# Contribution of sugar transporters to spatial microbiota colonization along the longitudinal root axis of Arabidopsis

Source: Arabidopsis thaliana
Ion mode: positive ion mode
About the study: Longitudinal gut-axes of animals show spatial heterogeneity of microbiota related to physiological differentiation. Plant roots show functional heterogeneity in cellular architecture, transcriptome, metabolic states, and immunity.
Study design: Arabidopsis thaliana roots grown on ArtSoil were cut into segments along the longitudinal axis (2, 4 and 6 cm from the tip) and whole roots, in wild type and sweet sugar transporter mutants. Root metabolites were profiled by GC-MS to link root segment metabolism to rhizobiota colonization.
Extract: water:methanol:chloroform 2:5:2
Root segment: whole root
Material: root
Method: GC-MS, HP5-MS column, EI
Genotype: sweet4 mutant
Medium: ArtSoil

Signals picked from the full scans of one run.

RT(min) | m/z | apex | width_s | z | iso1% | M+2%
7.13 | 118.0 | 2.1e4 | 2 | - | - | -
7.13 | 175.0 | 1.6e4 | 1 | - | - | -
7.13 | 61.0 | 1.6e4 | 2 | 1 | 8 | -
7.13 | 220.1 | 5.9e5 | 1 | 1 | 19 | 9
7.13 | 235.1 | 5.7e5 | 1 | 1 | 20 | 9
7.13 | 190.1 | 9.9e4 | 1 | 1 | 21 | 10
7.13 | 116.0 | 1.7e4 | 2 | - | - | -
7.13 | 144.0 | 1.4e4 | 1 | - | - | -
7.15 | 355.1 | 3.6e4 | 1 | 1 | 36 | 23
7.15 | 267.0 | 3.0e4 | 2 | 1 | 29 | 19
7.16 | 155.0 | 5.7e4 | 1 | 1 | 15 | 9
7.21 | 71.1 | 2.1e4 | 1 | - | - | -
7.27 | 86.1 | 4.1e4 | 1 | 1 | 10 | -
7.39 | 187.1 | 1.4e4 | 1 | 1 | 14 | 8
7.46 | 180.1 | 1.0e5 | 1 | 1 | 16 | 5
7.46 | 165.0 | 3.3e4 | 1 | 1 | 16 | 6
7.46 | 106.0 | 1.5e4 | 2 | - | - | -
7.52 | 70.1 | 1.4e4 | 2 | - | - | -
7.52 | 281.0 | 1.4e5 | 1 | 1 | 28 | 17
7.52 | 86.1 | 2.5e4 | 1 | - | - | -
7.52 | 207.0 | 1.6e4 | 2 | 1 | 21 | 14
7.52 | 265.0 | 1.6e4 | 2 | 1 | 28 | 27
7.52 | 369.1 | 5.0e4 | 1 | 1 | 37 | 25
7.56 | 241.0 | 8.9e4 | 1 | 1 | 16 | 9
7.56 | 163.0 | 1.4e4 | 1 | 1 | 17 | 16
7.67 | 73.1 | 2.0e5 | 2 | 1 | 11 | -
7.68 | 132.1 | 2.6e5 | 1 | 1 | 13 | -
7.68 | 89.0 | 3.7e4 | 1 | 1 | 10 | -
7.69 | 211.0 | 2.2e4 | 1 | 1 | 16 | 8
7.72 | 126.0 | 1.7e4 | 3 | - | - | -
7.73 | 71.1 | 6.8e4 | 1 | - | - | -
7.73 | 85.1 | 4.4e4 | 1 | - | - | -
7.73 | 70.1 | 1.7e4 | 2 | - | - | -
7.92 | 228.1 | 2.4e5 | 1 | 1 | 13 | 5
7.92 | 73.1 | 2.0e5 | 2 | 1 | 10 | -
7.92 | 184.0 | 1.2e5 | 1 | 1 | 11 | 4
7.92 | 134.0 | 8.0e4 | 2 | 1 | 12 | 21
7.92 | 110.0 | 7.2e4 | 1 | 1 | 4 | -
7.96 | 281.1 | 3.6e4 | 1 | 1 | 27 | 18
7.99 | 144.1 | 1.6e5 | 1 | 1 | 14 | 6
